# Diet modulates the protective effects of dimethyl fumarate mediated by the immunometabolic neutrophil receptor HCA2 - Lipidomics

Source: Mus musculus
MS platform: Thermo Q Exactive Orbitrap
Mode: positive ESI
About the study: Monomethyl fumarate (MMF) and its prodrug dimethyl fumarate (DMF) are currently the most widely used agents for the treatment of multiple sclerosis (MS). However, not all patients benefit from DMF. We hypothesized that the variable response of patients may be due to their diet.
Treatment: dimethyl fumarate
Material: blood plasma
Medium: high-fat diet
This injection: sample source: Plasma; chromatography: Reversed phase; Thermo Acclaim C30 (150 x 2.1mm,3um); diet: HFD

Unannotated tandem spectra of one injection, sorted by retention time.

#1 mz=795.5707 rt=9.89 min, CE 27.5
184.0739, 1.000
146.9823, 0.645
612.5072, 0.295
86.0967, 0.225
185.0779, 0.126
590.5236, 0.110
91.9487, 0.078
186.0786, 0.056
91.9548, 0.048
611.5001, 0.037
147.9863, 0.032
736.5022, 0.030
109.1018, 0.029
780.6584, 0.027
602.5434, 0.027
95.0858, 0.025
168.2197, 0.022
72.0810, 0.020

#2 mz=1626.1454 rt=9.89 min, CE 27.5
646.5559, 1.000
635.5026, 0.850
647.5068, 0.478
184.0742, 0.393
146.9819, 0.371
770.5517, 0.369
759.4996, 0.352
771.5375, 0.301
818.5718, 0.254
636.5057, 0.178
829.6192, 0.149
625.5253, 0.143
760.5073, 0.139
728.0583, 0.127
1543.3466, 0.120
229.4242, 0.088
208.3042, 0.087
276.8575, 0.086
272.9945, 0.086
132.1624, 0.052
117.4103, 0.050

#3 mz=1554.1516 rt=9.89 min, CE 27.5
184.0740, 1.000
146.9820, 0.083
563.5897, 0.076
794.3007, 0.074
639.9376, 0.065
352.2444, 0.060
536.7870, 0.055
374.3994, 0.054
217.1188, 0.047
246.1961, 0.044
225.8799, 0.043
218.8261, 0.039
171.9444, 0.035
121.6466, 0.033
125.0001, 0.031

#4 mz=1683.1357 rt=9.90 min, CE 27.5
184.0735, 1.000
635.5078, 0.588
146.9820, 0.487
925.5436, 0.269
1319.7028, 0.267
770.5486, 0.253
636.5071, 0.222
479.2023, 0.211
488.6869, 0.208
355.6468, 0.205
264.2150, 0.200
491.5782, 0.196
396.0708, 0.190
178.7783, 0.178
280.0032, 0.169
171.6535, 0.151
164.8758, 0.150
176.3738, 0.149

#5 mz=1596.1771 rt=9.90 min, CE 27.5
184.0740, 1.000
646.5549, 0.194
146.9816, 0.114
1154.9287, 0.098
802.8885, 0.092
185.0771, 0.089
446.4883, 0.086
469.1646, 0.081
989.9115, 0.080
582.5052, 0.080
586.3110, 0.075
356.9209, 0.069
326.2694, 0.067
182.9423, 0.050
115.9471, 0.047
120.9055, 0.038

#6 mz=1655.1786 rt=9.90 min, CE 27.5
184.0738, 1.000
646.5624, 0.759
146.9821, 0.673
635.5046, 0.618
1568.7911, 0.517
1255.9742, 0.513
636.5123, 0.496
1558.9603, 0.470
1077.0271, 0.469
1439.6265, 0.468
790.6774, 0.456
430.3953, 0.435
386.5550, 0.410
232.5354, 0.372
258.7448, 0.327
271.2874, 0.320
130.5772, 0.254

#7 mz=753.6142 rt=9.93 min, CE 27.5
184.0740, 1.000
86.0966, 0.028

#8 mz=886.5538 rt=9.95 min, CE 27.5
184.0739, 1.000
635.5024, 0.708
283.0198, 0.629
146.9824, 0.343
86.0967, 0.296
759.4949, 0.196
818.5641, 0.132
91.9517, 0.128
604.5365, 0.077
284.0228, 0.074
327.2902, 0.063
613.5231, 0.057
67.0547, 0.041
95.0861, 0.039
224.0831, 0.039
216.2110, 0.036
335.0228, 0.031
89.0604, 0.031
265.0073, 0.030
104.0966, 0.029
71.0861, 0.028
154.1048, 0.028
105.0688, 0.026
79.0546, 0.025
77.0936, 0.024

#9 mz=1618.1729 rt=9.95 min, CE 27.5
184.0739, 1.000
146.9819, 0.080
1509.7567, 0.063
185.0783, 0.061
646.5577, 0.058
1037.4995, 0.057
286.9908, 0.052
513.5542, 0.046
233.1619, 0.043
496.6212, 0.043
400.1938, 0.042
384.6021, 0.039
217.1969, 0.039
234.0423, 0.038
199.9465, 0.037
231.4385, 0.036
117.1658, 0.027

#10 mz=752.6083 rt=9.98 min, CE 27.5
184.0739, 1.000
86.0965, 0.030

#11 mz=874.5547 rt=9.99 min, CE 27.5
623.5019, 1.000
146.9822, 0.860
91.9510, 0.395
747.4941, 0.321
806.5633, 0.313
86.0970, 0.250
184.0741, 0.240
601.5182, 0.132
642.5531, 0.105

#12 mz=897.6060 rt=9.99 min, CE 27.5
646.5567, 1.000
770.5492, 0.502
86.0967, 0.248
91.9486, 0.193
91.9545, 0.130
146.9827, 0.117
646.4676, 0.104
699.4163, 0.093

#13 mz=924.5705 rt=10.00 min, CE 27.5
673.5210, 1.000
146.9820, 0.523
91.9540, 0.304
91.9478, 0.225
86.0967, 0.186
797.5126, 0.169
856.5790, 0.116
779.3768, 0.112
480.4695, 0.099
246.1197, 0.093
216.1793, 0.092
155.8655, 0.091
73.9190, 0.082

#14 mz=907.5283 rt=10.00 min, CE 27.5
286.9915, 1.000
91.9499, 0.332
907.5202, 0.186
333.3814, 0.094
536.0640, 0.093
830.0779, 0.092
676.3024, 0.092
479.1335, 0.084
388.8800, 0.082
101.9085, 0.075

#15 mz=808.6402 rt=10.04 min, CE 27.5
184.0740, 1.000
86.0967, 0.045
185.0774, 0.033

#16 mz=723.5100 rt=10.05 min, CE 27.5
495.2674, 1.000
551.3301, 0.788
607.3928, 0.340
439.2045, 0.160
663.4553, 0.066
55.0290, 0.060
60.0561, 0.035

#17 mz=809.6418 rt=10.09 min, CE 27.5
184.0740, 1.000
185.0775, 0.124
86.0966, 0.042

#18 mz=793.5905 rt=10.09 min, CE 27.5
184.0740, 1.000
652.5400, 0.150
185.0772, 0.091
86.0967, 0.074
146.9826, 0.051
95.0860, 0.044
57.0704, 0.040
81.0702, 0.040
67.0546, 0.032
69.0701, 0.030
83.0858, 0.030
91.0544, 0.029
121.1019, 0.027
105.0703, 0.026
734.5067, 0.026
109.1019, 0.025
93.0704, 0.025
71.0858, 0.023
91.9493, 0.022
610.5138, 0.021
133.1018, 0.021

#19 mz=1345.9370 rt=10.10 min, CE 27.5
552.3336, 1.000
608.3969, 0.887
496.2705, 0.805
609.3989, 0.742
553.3351, 0.590
495.2663, 0.558
551.3323, 0.499
607.3925, 0.357
665.4629, 0.353
497.2742, 0.351
664.4628, 0.301
610.4020, 0.219
554.3385, 0.164
666.4633, 0.116
663.4559, 0.111
958.9658, 0.082

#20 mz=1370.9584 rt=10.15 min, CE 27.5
551.3298, 1.000
607.3896, 0.895
495.2680, 0.826
663.4512, 0.791
1060.1198, 0.209
612.5067, 0.196
662.3702, 0.195
703.5053, 0.186
480.1199, 0.165
439.2063, 0.163
352.1605, 0.163
296.0614, 0.158
154.9357, 0.156

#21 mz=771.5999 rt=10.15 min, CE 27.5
184.0739, 1.000
185.0775, 0.285
186.0784, 0.206
86.0967, 0.051
187.0815, 0.026

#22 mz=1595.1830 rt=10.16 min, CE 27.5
184.0740, 1.000
146.9815, 0.100
757.5156, 0.076
731.5034, 0.062
607.5084, 0.060
649.5264, 0.055
758.5301, 0.047
185.0761, 0.042
1541.3556, 0.039
1150.8529, 0.034
198.0904, 0.032
451.8542, 0.028
124.9995, 0.020

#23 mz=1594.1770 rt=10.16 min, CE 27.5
184.0739, 1.000
146.9816, 0.097
731.5071, 0.066
633.5264, 0.054
198.0893, 0.041
784.5724, 0.032
612.7164, 0.030
649.5200, 0.030
185.0775, 0.027
124.9995, 0.025
460.4759, 0.024
294.0141, 0.022
388.0947, 0.022

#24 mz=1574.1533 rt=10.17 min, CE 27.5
184.0739, 1.000
146.9821, 0.719
731.5012, 0.670
757.5184, 0.372
607.5117, 0.331
649.5197, 0.321
790.5772, 0.313
623.5034, 0.272
747.4963, 0.217
633.5291, 0.207
611.5200, 0.203
816.5696, 0.176
904.7932, 0.175
653.4786, 0.166
869.2458, 0.163
502.4875, 0.157
248.8060, 0.142
756.8216, 0.141
329.4347, 0.136
146.7488, 0.135
261.4024, 0.121
223.3438, 0.114
213.9714, 0.106
163.6729, 0.088
110.2127, 0.082
112.3646, 0.071

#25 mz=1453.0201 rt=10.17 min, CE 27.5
731.5030, 1.000
146.9832, 0.417
607.5072, 0.410
790.5692, 0.318
138.9609, 0.169

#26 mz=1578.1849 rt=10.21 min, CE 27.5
184.0739, 1.000
649.5217, 0.029
125.0002, 0.025
146.9823, 0.025

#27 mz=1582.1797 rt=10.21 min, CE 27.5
184.0739, 1.000
146.9815, 0.055
731.5033, 0.030
124.9997, 0.029
757.5162, 0.023
198.0889, 0.023

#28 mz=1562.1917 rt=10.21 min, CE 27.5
184.0739, 1.000
731.5039, 0.036
146.9817, 0.035
611.5060, 0.035
794.5961, 0.031
198.0895, 0.027
757.5277, 0.024
607.5071, 0.024

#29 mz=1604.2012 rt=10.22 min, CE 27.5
184.0739, 1.000
649.5208, 0.066
146.9821, 0.057
611.5098, 0.035
794.5886, 0.035
198.0897, 0.030
735.5007, 0.028
125.0001, 0.027
757.5237, 0.023

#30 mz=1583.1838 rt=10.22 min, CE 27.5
184.0739, 1.000
185.0771, 0.059
146.9818, 0.044
198.0890, 0.032
124.9996, 0.030
731.4996, 0.026
649.5231, 0.023
757.5154, 0.021

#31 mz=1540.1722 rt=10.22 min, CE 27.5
184.0739, 1.000
146.9823, 0.045
757.5098, 0.040
125.0003, 0.038
768.5942, 0.035
198.0902, 0.029
757.8908, 0.022

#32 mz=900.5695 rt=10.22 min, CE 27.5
649.5181, 1.000
146.9821, 0.665
773.5124, 0.362
86.0968, 0.319
832.5844, 0.217
627.5353, 0.170
91.9540, 0.077
517.2693, 0.042
85.9452, 0.034
234.0798, 0.032
140.8916, 0.028

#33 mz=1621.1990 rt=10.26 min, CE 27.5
184.0739, 1.000
146.9821, 0.050
185.0771, 0.042
124.9999, 0.031
1510.0243, 0.030
627.5439, 0.028
1510.4126, 0.027
649.5113, 0.026
811.6114, 0.025
724.3867, 0.023
523.3931, 0.023
198.0899, 0.022
300.0115, 0.020
408.7565, 0.020

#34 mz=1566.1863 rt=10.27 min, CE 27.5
184.0738, 1.000
124.9999, 0.034
611.5045, 0.034
1019.0804, 0.027
146.9821, 0.026
772.5838, 0.026
556.9019, 0.026
185.0770, 0.024
198.0890, 0.022

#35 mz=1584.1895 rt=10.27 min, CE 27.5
184.0738, 1.000
146.9815, 0.069
731.4973, 0.067
185.0764, 0.065
633.5179, 0.055
757.5146, 0.048
946.6776, 0.046
124.9999, 0.043
969.4056, 0.042
834.6130, 0.041
505.7011, 0.040
756.6600, 0.040
395.7616, 0.036
283.0672, 0.035
198.0883, 0.033
397.5335, 0.032
218.6917, 0.027
155.8854, 0.026
117.8446, 0.023
130.1271, 0.022

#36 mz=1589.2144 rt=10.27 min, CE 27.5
184.0739, 1.000
146.9823, 0.100
1310.0295, 0.053
1255.8015, 0.050
185.0777, 0.040
309.8226, 0.027
124.9998, 0.027
190.5839, 0.022

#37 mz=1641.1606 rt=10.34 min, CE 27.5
673.5201, 1.000
674.5211, 0.600
184.0738, 0.543
146.9823, 0.521
797.5143, 0.362
856.5786, 0.170
798.5170, 0.168
623.5052, 0.149
652.5474, 0.130
624.5033, 0.126
1166.0676, 0.120
1404.2173, 0.116
807.5746, 0.114
386.8853, 0.092
743.6049, 0.090
198.0897, 0.081
284.4997, 0.076
257.2710, 0.073
201.1629, 0.068
202.6106, 0.065
129.6676, 0.057
138.0296, 0.053
147.3073, 0.052
147.6046, 0.049
140.0306, 0.047

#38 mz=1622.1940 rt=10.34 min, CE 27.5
184.0737, 1.000
673.5186, 0.276
797.5159, 0.161
674.5176, 0.119
1385.8429, 0.099
146.9819, 0.097
834.2941, 0.088
851.4162, 0.084
185.0769, 0.077
758.0688, 0.074
128.1015, 0.050
177.2624, 0.050
178.3580, 0.050
155.9599, 0.049
117.7489, 0.039

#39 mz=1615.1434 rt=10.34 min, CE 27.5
184.0734, 1.000
673.5217, 0.837
146.9817, 0.675
674.5226, 0.409
797.5200, 0.353
1517.6316, 0.253
772.5858, 0.246
861.7855, 0.226
544.0821, 0.222
692.9069, 0.217
768.8124, 0.208
612.7634, 0.192
260.5209, 0.184
317.9725, 0.180
350.3550, 0.171

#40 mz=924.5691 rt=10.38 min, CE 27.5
673.5182, 1.000
146.9821, 0.431
797.5112, 0.294
86.0966, 0.254
856.5887, 0.122
651.5364, 0.109
91.9505, 0.097
513.2385, 0.028

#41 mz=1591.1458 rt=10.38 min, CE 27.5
673.5190, 1.000
146.9821, 0.926
674.5226, 0.752
573.4864, 0.566
797.5104, 0.432
697.4798, 0.343
756.5541, 0.320
798.5115, 0.278
757.5541, 0.261
856.5738, 0.237
551.5037, 0.234
857.5851, 0.218
184.0741, 0.214
574.4918, 0.204
698.4865, 0.158
651.5372, 0.124
552.5121, 0.124
652.5411, 0.115
198.0891, 0.114
675.5323, 0.056
239.2382, 0.049
787.2122, 0.045
513.2343, 0.040
282.3778, 0.035
246.6185, 0.034
153.8456, 0.028
166.6444, 0.026
128.9036, 0.024

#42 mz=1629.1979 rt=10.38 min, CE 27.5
184.0738, 1.000
673.5154, 0.174
146.9822, 0.112
674.5184, 0.078
797.5192, 0.047
198.0892, 0.045
185.0770, 0.044
798.5216, 0.039
611.5029, 0.034
124.9996, 0.034
649.5213, 0.031
856.5773, 0.029
651.5353, 0.027
573.4837, 0.024
675.5306, 0.021
589.5262, 0.020

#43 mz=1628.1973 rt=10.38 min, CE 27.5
184.0738, 1.000
673.5173, 0.188
146.9821, 0.098
797.5173, 0.068
856.5847, 0.063
611.5064, 0.041
674.5231, 0.038
649.5200, 0.038
198.0891, 0.034
1244.9807, 0.031
694.5176, 0.026
794.6053, 0.026
834.6252, 0.025
570.5247, 0.024
125.0000, 0.024
1288.9991, 0.024
889.9111, 0.021
469.2691, 0.020

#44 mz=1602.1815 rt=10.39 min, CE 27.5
184.0738, 1.000
146.9817, 0.104
673.5206, 0.092
674.5224, 0.063
707.5057, 0.031
744.1870, 0.028
675.3884, 0.028
547.1292, 0.027
124.9995, 0.027
159.3810, 0.021
190.6111, 0.021

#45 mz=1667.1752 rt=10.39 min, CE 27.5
184.0738, 1.000
673.5197, 0.924
674.5236, 0.550
146.9821, 0.549
649.5174, 0.518
797.5168, 0.431
650.5253, 0.272
773.5149, 0.242
798.5159, 0.177
856.5845, 0.166
857.5883, 0.161
832.5853, 0.115
627.5483, 0.112
628.5394, 0.106
198.0908, 0.100
173.4587, 0.080
287.0583, 0.077
285.7279, 0.071
164.4478, 0.063
140.9539, 0.058
227.1469, 0.054
138.3757, 0.052

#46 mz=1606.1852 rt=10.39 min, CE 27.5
184.0739, 1.000
673.5192, 0.102
124.9996, 0.038
146.9823, 0.036
185.0779, 0.033
674.5217, 0.030
651.5361, 0.029
198.0896, 0.028
462.9455, 0.026

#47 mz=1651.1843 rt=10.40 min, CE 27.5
673.5204, 1.000
146.9812, 0.633
674.5241, 0.613
757.5206, 0.467
797.5221, 0.354
798.5107, 0.300
856.5836, 0.246
693.7917, 0.242
918.9546, 0.219
763.6346, 0.210
198.0897, 0.207
633.5326, 0.207
184.0740, 0.206
299.5961, 0.188
219.4036, 0.163
271.1485, 0.158
261.9575, 0.156
190.7610, 0.142
145.5175, 0.141
147.0470, 0.130
127.4359, 0.128
126.9548, 0.094

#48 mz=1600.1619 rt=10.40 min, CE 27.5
673.5189, 1.000
707.5067, 0.576
146.9820, 0.515
184.0745, 0.421
797.5105, 0.344
583.5106, 0.257
651.5381, 0.178
951.5447, 0.178
766.5787, 0.173
530.6956, 0.168
561.5242, 0.165
480.8064, 0.155
381.5219, 0.132
219.2357, 0.116
221.4191, 0.105
182.9827, 0.092

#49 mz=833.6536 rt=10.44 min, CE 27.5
184.0739, 1.000
86.0966, 0.059
650.5226, 0.035
146.9825, 0.033

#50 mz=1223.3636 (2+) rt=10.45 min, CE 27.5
673.5186, 1.000
797.5145, 0.456
856.5910, 0.331
674.5247, 0.306
573.4868, 0.233
756.5526, 0.191
798.5115, 0.188
697.4843, 0.157
857.5886, 0.151
551.5081, 0.084
757.5565, 0.075
2382.2793, 0.060
651.5396, 0.060
694.5212, 0.047
1203.5077, 0.047
367.0760, 0.040
451.3249, 0.037
394.4530, 0.037
438.1964, 0.035
207.5976, 0.027
183.8330, 0.026

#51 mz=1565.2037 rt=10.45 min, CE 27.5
184.0739, 1.000
146.9818, 0.086
673.5183, 0.050
756.5574, 0.043
950.9119, 0.042
573.4900, 0.038
1097.3168, 0.036
834.6042, 0.035
599.5102, 0.034
694.5198, 0.033
1208.3563, 0.030
380.4068, 0.027
249.4027, 0.027
198.0903, 0.024
213.3280, 0.021
194.4786, 0.020
